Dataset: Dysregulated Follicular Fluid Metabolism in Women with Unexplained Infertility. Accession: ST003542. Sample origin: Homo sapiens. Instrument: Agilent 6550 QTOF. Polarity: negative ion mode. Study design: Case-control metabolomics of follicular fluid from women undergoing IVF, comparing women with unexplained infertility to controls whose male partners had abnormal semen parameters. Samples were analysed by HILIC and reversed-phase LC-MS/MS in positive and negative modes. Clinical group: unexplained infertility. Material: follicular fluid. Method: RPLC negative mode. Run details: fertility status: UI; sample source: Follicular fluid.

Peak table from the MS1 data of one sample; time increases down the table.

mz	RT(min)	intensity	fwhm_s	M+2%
178.9749	2.55	8.4e2	51	-
291.0017	2.55	5.2e2	16	-
128.9930	2.55	4.8e2	29	-
173.8371	2.55	4.7e2	21	-
143.8618	2.55	4.3e2	8	-
110.9225	2.55	2.9e2	13	-
192.9276	2.57	8.3e2	71	-
346.8852	2.57	7.6e2	57	-
354.9966	2.57	6.1e2	26	-
248.9922	2.57	5.0e2	23	-
214.9902	2.57	4.6e2	18	-
214.9212	2.57	4.0e2	5	-
206.8181	2.57	2.9e2	12	-
137.0216	2.57	2.9e2	4	-
330.9136	2.58	1.9e3	102	-
268.7926	2.58	7.5e2	26	-
244.9786	2.58	5.5e2	37	-
172.9852	2.58	5.2e2	18	-
318.9862	2.58	4.8e2	9	-
268.7964	2.60	1.1e3	29	-
483.0569	2.60	4.4e2	15	-
332.9121	2.60	4.1e2	28	-
500.0628	2.60	3.7e2	16	-
270.8526	2.60	3.4e2	14	-
198.8033	2.62	3.5e3	415	-
297.0346	2.62	7.0e2	11	-
200.9919	2.62	4.9e2	29	-
274.9902	2.62	4.7e2	15	-
144.0623	2.62	4.7e2	51	-
230.8357	2.62	4.6e2	23	-
148.9465	2.62	4.6e2	28	-
176.9126	2.62	4.5e2	11	-
242.9828	2.66	7.8e2	7	-
218.9872	2.66	6.5e2	15	-
266.7916	2.66	5.4e2	12	-
501.0545	2.66	4.7e2	30	-
256.9529	2.66	4.6e2	16	-
284.9901	2.66	3.5e2	13	-
267.8427	2.66	3.5e2	16	-
348.8848	2.70	4.5e2	34	-
279.8518	2.70	3.9e2	24	-
210.9455	2.72	8.0e2	24	-
202.9572	2.72	5.7e2	18	-
312.9046	2.72	4.7e2	11	-
186.9963	2.72	4.5e2	6	-
507.1423	2.72	2.6e2	6	-
203.7942	2.73	1.6e3	165	-
208.9297	2.73	1.2e3	83	-
256.8173	2.73	8.6e2	66	-
175.8365	2.73	6.1e2	24	-
260.7797	2.73	5.5e2	13	-
306.9904	2.73	5.0e2	13	-
285.0361	2.73	4.8e2	12	-
272.9010	2.73	4.1e2	6	-
234.8547	2.73	4.0e2	49	-
416.9814	2.73	2.7e2	11	-
180.9814	2.75	9.9e2	34	-
465.0865	2.75	6.8e2	83	-
262.9885	2.75	5.3e2	23	-
310.9861	2.75	4.7e2	6	-
378.9948	2.75	4.1e2	6	-
306.9345	2.75	3.7e2	18	-
214.9164	2.75	3.4e2	9	-
232.9809	2.77	5.0e2	22	-
350.9868	2.77	4.0e2	9	-
148.8593	2.78	4.0e3	136	-
131.8866	2.78	5.4e2	61	-
242.0724	2.78	5.1e2	10	-
114.9296	2.78	5.0e2	56	-
145.0536	2.78	4.6e2	12	-
154.9462	2.80	1.3e3	13	-
110.9049	2.80	9.6e2	11	-
170.9843	2.80	7.1e2	46	-
346.9875	2.80	6.5e2	16	-
261.8089	2.80	5.8e2	49	-
431.0924	2.80	5.1e2	39	-
202.9133	2.80	5.1e2	56	-
282.9799	2.80	4.7e2	12	-
257.9197	2.80	3.8e2	19	-
232.9236	2.84	1.1e3	14	-
208.8992	2.84	6.7e2	60	-
264.7783	2.84	6.6e2	10	-
296.9028	2.84	5.9e2	83	-
186.9920	2.84	4.4e2	15	-
362.9952	2.84	4.2e2	15	-
198.9972	2.84	3.0e2	8	-
222.8382	2.88	1.0e3	113	-
266.7968	2.88	7.5e2	49	-
226.9896	2.88	5.0e2	25	-
190.8877	2.88	4.5e2	27	-
196.9778	2.88	4.3e2	11	-
116.0326	2.88	4.1e2	7	-
334.9857	2.88	4.1e2	12	-
256.9482	2.88	4.0e2	17	-
224.9893	2.88	4.0e2	11	-
272.8970	2.88	3.5e2	11	-
256.8166	2.90	1.1e3	78	-
356.9916	2.90	5.1e2	37	-
374.9827	2.90	4.0e2	21	-
248.9162	2.90	3.8e2	13	-
126.9985	2.90	3.8e2	23	-
342.9896	2.90	3.3e2	10	-
128.8883	2.91	2.8e3	128	-
138.9170	2.91	9.5e2	104	-
218.9266	2.91	8.3e2	67	-
280.9789	2.91	7.1e2	23	-
166.9908	2.91	5.1e2	33	-
112.9018	2.91	4.9e2	27	-
130.8853	2.93	3.0e3	136	-
180.9846	2.93	1.1e3	13	-
270.7923	2.93	7.3e2	48	-
318.9759	2.93	6.9e2	15	-
202.9894	2.93	5.1e2	30	-
306.9956	2.93	4.9e2	5	-
174.9930	2.93	3.3e2	15	-
299.8210	2.93	3.2e2	10	-
215.0289	2.95	6.9e2	53	-
152.9747	2.95	6.4e2	59	-
353.0017	2.95	4.9e2	13	-
254.9338	2.95	4.5e2	17	-
133.0125	2.95	4.4e2	12	-
210.8951	2.96	8.3e2	68	-
276.9873	2.96	6.2e2	6	-
280.9311	2.96	5.1e2	19	-
292.9789	2.96	4.9e2	32	-
312.9858	2.96	4.7e2	6	-
246.9904	2.96	4.2e2	13	-
330.9893	2.96	4.1e2	14	-
154.9556	2.98	9.0e2	26	-
260.7817	2.98	6.8e2	41	-
266.9807	2.98	5.4e2	23	-
324.9863	2.98	4.8e2	24	-
176.8985	2.98	4.5e2	24	-
316.9838	2.98	4.2e2	25	-
273.8208	2.98	4.1e2	34	-
208.9791	2.98	3.3e2	12	-
268.7938	3.00	7.5e2	36	-
210.8380	3.00	5.6e2	53	-
103.9170	3.00	5.2e2	40	-
348.8818	3.00	4.5e2	45	-
126.8997	3.00	4.5e2	13	-
278.9829	3.00	3.9e2	27	-
183.0992	3.00	3.2e2	11	-
406.8952	3.04	8.1e2	101	-
232.9228	3.04	7.4e2	11	-
340.9985	3.04	6.8e2	41	-
286.9869	3.04	6.1e2	24	-
187.0564	3.04	5.2e2	14	-
308.9892	3.04	5.0e2	38	-
274.9899	3.04	4.7e2	15	-
236.9731	3.04	4.7e2	14	-
354.9903	3.04	4.6e2	18	-
236.8941	3.04	4.4e2	12	-
196.8728	3.04	3.9e2	12	-
281.1001	3.08	5.5e2	36	-
210.9972	3.08	5.0e2	12	-
135.8912	3.08	4.9e2	45	-
182.9842	3.08	4.7e2	33	-
143.0654	3.11	1.6e3	54	-
230.9508	3.11	7.3e2	42	-
187.8684	3.11	6.9e2	76	-
268.9083	3.11	6.9e2	60	-
296.9044	3.11	6.0e2	45	-
160.9119	3.11	5.9e2	27	-
194.9848	3.11	5.4e2	37	-
332.9118	3.11	4.6e2	18	-
286.8733	3.11	4.1e2	14	-
252.9370	3.11	3.7e2	14	-
339.0020	3.11	3.6e2	11	-
257.9179	3.11	3.3e2	37	-
557.0151	3.11	3.1e2	8	-
210.9437	3.13	6.4e2	54	-
268.9818	3.13	6.0e2	13	-
228.9856	3.13	6.0e2	10	-
260.8106	3.13	5.3e2	5	-
229.8695	3.13	4.3e2	15	-
278.9355	3.13	3.5e2	37	-
174.9185	3.15	1.3e3	146	-
144.9881	3.15	5.1e2	25	-
187.0938	3.15	3.2e2	18	-
242.9849	3.16	1.1e3	16	-
297.0402	3.16	7.2e2	22	-
129.8895	3.16	6.0e2	56	-
340.9932	3.16	4.7e2	16	-
246.9925	3.16	4.6e2	14	-
328.7517	3.16	3.6e2	25	-
156.9514	3.18	1.6e3	55	-
150.8570	3.18	1.1e3	40	-
234.9252	3.18	1.0e3	59	-
192.8812	3.18	7.5e2	11	-
141.8655	3.18	6.2e2	15	-
172.9874	3.18	5.6e2	28	-
292.9770	3.18	5.4e2	6	-
272.9011	3.18	5.0e2	29	-
275.8187	3.18	4.9e2	11	-
352.9956	3.18	4.6e2	13	-
331.9145	3.18	4.5e2	51	-
501.0555	3.18	3.8e2	62	-
176.9925	3.18	3.5e2	31	-
212.8898	3.18	3.2e2	11	-
166.9203	3.20	1.1e3	72	-
182.9502	3.20	1.0e3	65	-
242.0751	3.20	6.7e2	42	-
214.9926	3.20	5.5e2	36	-
298.9903	3.20	5.1e2	18	-
124.8874	3.20	5.0e2	85	-
132.9883	3.20	4.1e2	8	-
264.9872	3.21	9.1e2	13	-
346.9852	3.21	5.6e2	16	-
312.8752	3.21	5.4e2	28	-
300.9885	3.21	5.4e2	6	-
260.9209	3.21	4.0e2	13	-
228.8433	3.21	3.1e2	11	-
168.9449	3.26	9.2e2	100	-
173.8371	3.26	5.6e2	34	-
203.8266	3.26	5.2e2	9	-
202.7987	3.26	5.1e2	44	-
290.9971	3.26	5.0e2	16	-
314.8742	3.26	4.8e2	20	-
120.9341	3.26	4.2e2	23	-
279.8521	3.26	4.1e2	20	-
321.0093	3.26	3.2e2	11	-
270.7933	3.30	5.8e2	17	-
390.9945	3.30	4.9e2	12	-
204.8203	3.30	4.4e2	34	-
202.8221	3.30	3.9e2	16	-
281.2440	3.30	3.6e2	12	-
198.9494	3.34	1.7e3	102	-
175.8358	3.34	6.4e2	27	-
224.9929	3.34	5.6e2	23	-
252.9377	3.34	5.0e2	31	-
292.9807	3.34	4.8e2	11	-
399.0011	3.34	3.5e2	12	-
320.7383	3.34	3.2e2	14	-
254.9347	3.35	8.2e2	12	-
125.8673	3.35	5.5e2	12	-
121.0263	3.35	4.0e2	16	-
208.8401	3.35	3.8e2	16	-
242.9825	3.37	1.2e3	35	-
270.9041	3.37	9.7e2	75	-
270.9767	3.37	5.2e2	19	-
210.9925	3.37	5.0e2	26	-
250.8981	3.37	4.9e2	31	-
187.0553	3.37	4.5e2	32	-
252.9876	3.37	4.3e2	20	-
405.0071	3.37	4.2e2	9	-
190.9906	3.39	5.0e2	20	-
214.9207	3.39	4.4e2	25	-
328.9971	3.39	4.3e2	11	-
350.9970	3.39	3.5e2	11	-
180.9858	3.40	1.0e3	13	-
266.9816	3.40	8.0e2	13	-
228.9814	3.40	5.1e2	17	-
208.9795	3.40	4.9e2	7	-
294.9880	3.40	4.7e2	16	-
333.1062	3.40	3.8e2	17	-
178.8344	3.40	2.5e2	7	-
260.9925	3.44	4.9e2	23	-
282.9743	3.44	4.7e2	14	-
244.9974	3.44	4.3e2	14	-
186.9944	3.44	3.5e2	10	-
353.0024	3.44	3.5e2	6	-
102.9530	3.44	2.9e2	20	-
268.9802	3.47	7.2e2	11	-
250.9908	3.47	5.3e2	18	-
190.8870	3.47	4.1e2	15	-
360.0673	3.47	4.0e2	21	-
372.9253	3.47	3.3e2	14	-
449.0918	3.47	3.1e2	11	-
258.9159	3.51	1.2e3	104	-
178.0817	3.51	6.5e2	16	-
218.9829	3.51	6.4e2	40	-
373.0036	3.51	5.6e2	25	-
494.0357	3.51	5.4e2	7	-
431.0914	3.51	4.2e2	20	-
268.9079	3.51	4.0e2	10	-
140.9920	3.51	4.0e2	14	-
144.9437	3.51	3.0e2	9	-
303.1140	3.51	2.7e2	18	-
261.8074	3.52	6.8e2	48	-
312.9074	3.52	5.6e2	52	-
442.0655	3.52	4.5e2	7	-
320.9833	3.52	3.4e2	11	-
126.9002	3.56	6.2e2	38	-
121.0238	3.56	4.5e2	9	-
181.8340	3.56	4.3e2	48	-
256.9974	3.56	3.9e2	12	-
378.9975	3.56	3.7e2	24	-
302.1096	3.58	1.5e3	65	-
332.9905	3.58	7.4e2	17	-
165.8339	3.58	6.1e2	109	-
262.9869	3.58	5.7e2	26	-
315.8282	3.58	5.3e2	31	-
222.9954	3.58	5.2e2	18	-
202.9901	3.58	3.7e2	10	-
115.9157	3.60	6.9e2	41	-
332.9124	3.60	5.2e2	10	-
372.9939	3.60	4.6e2	16	-
384.9855	3.60	3.8e2	14	-
176.9144	3.60	3.8e2	12	-
599.8980	3.60	3.2e2	12	-
138.9153	3.64	5.5e2	34	-
279.8519	3.64	5.3e2	17	-
331.9126	3.64	4.2e2	11	-
202.8234	3.64	3.8e2	9	-
399.0054	3.64	3.8e2	15	-
452.1011	3.64	3.2e2	11	-
186.0511	3.67	2.7e3	54	-
262.7782	3.67	6.9e2	27	-
216.9827	3.67	6.2e2	32	-
103.9165	3.67	4.1e2	21	-
126.9982	3.67	3.9e2	16	-
390.9956	3.70	5.8e2	12	-
168.9867	3.70	5.4e2	30	-
502.0764	3.70	4.6e2	19	-
190.9881	3.70	4.1e2	16	-
174.9949	3.70	3.8e2	11	-
603.8974	3.70	3.4e2	12	-
562.2601	3.74	9.1e2	35	-
435.0345	3.74	8.5e2	18	-
156.9486	3.74	7.1e2	27	-
121.0268	3.74	3.8e2	14	-
225.8396	3.74	3.5e2	14	-
194.9016	3.78	7.2e2	85	-
158.8877	3.78	7.2e2	36	-
318.9778	3.78	6.6e2	15	-
268.9981	3.78	6.3e2	16	-
465.0875	3.78	5.9e2	20	-
496.0161	3.78	5.4e2	7	-
144.0424	3.78	4.7e2	23	-
157.0839	3.78	4.1e2	19	-
196.9395	3.78	3.8e2	30	-
414.0432	3.79	7.1e2	34	-
551.9574	3.79	6.4e2	53	-
486.9877	3.79	5.4e2	27	-
298.9859	3.79	5.3e2	10	-
332.9868	3.79	4.9e2	14	-
152.8771	3.79	4.7e2	14	-
510.0159	3.79	4.2e2	14	-
388.9946	3.79	3.7e2	20	-
609.9102	3.79	3.5e2	27	-
433.0420	3.84	1.8e3	38	-
549.9543	3.84	9.6e2	70	-
203.0779	3.84	6.9e2	73	-
169.0042	3.84	6.8e2	17	-
258.9773	3.84	6.2e2	17	-
246.9962	3.84	5.9e2	31	-
196.9790	3.84	4.3e2	23	-
607.9132	3.84	4.0e2	25	-
172.9887	3.84	3.8e2	14	-
285.0347	3.84	3.8e2	17	-
628.0448	3.84	3.6e2	25	-
527.9631	3.84	2.9e2	17	-
545.9360	3.87	7.9e2	61	-
286.9849	3.87	7.6e2	30	-
370.9903	3.87	6.7e2	14	-
229.0239	3.87	6.5e2	11	-
552.0641	3.87	5.7e2	55	-
228.9568	3.87	5.3e2	18	-
290.9798	3.87	5.2e2	14	-
599.9018	3.87	3.3e2	30	-
198.9951	3.90	8.2e2	46	-
787.1284	3.90	6.9e2	50	-
440.9920	3.90	5.9e2	25	-
483.9823	3.93	2.5e3	57	-
152.9909	3.93	9.4e2	16	-
547.9523	3.93	8.6e2	49	-
228.9860	3.93	8.3e2	38	-
483.0623	3.93	8.2e2	58	-
242.0760	3.93	5.5e2	7	-
238.0858	3.93	5.2e2	28	-
568.0347	3.93	5.0e2	52	-
636.2204	3.93	4.6e2	14	-
485.0603	3.93	3.9e2	7	-
491.9971	3.96	2.5e3	54	-
541.9396	3.96	1.0e3	41	-
187.8654	3.96	9.1e2	12	-
332.9921	3.96	9.1e2	18	-
609.1355	3.96	5.6e2	57	-
469.0072	3.96	5.4e2	11	-
289.0033	3.96	5.2e2	17	-
386.9847	3.96	4.6e2	12	-
121.0241	3.96	3.7e2	7	-
485.9791	3.98	2.4e3	58	-
127.8666	3.98	6.0e2	34	-
225.8400	3.98	5.9e2	12	-
301.0292	3.98	5.0e2	57	-
408.9870	3.98	4.9e2	40	-
507.9727	3.98	4.3e2	19	-
489.9991	4.02	2.5e3	59	-
487.9784	4.02	9.1e2	58	-
445.9938	4.02	8.6e2	43	-
400.9947	4.02	6.0e2	28	-
508.0237	4.02	5.3e2	47	-
299.0079	4.02	4.8e2	14	-
184.9468	4.02	4.8e2	12	-
550.0094	4.02	4.4e2	21	-
427.0260	4.07	2.2e3	33	-
494.0072	4.07	1.5e3	54	-
438.0502	4.07	1.5e3	39	-
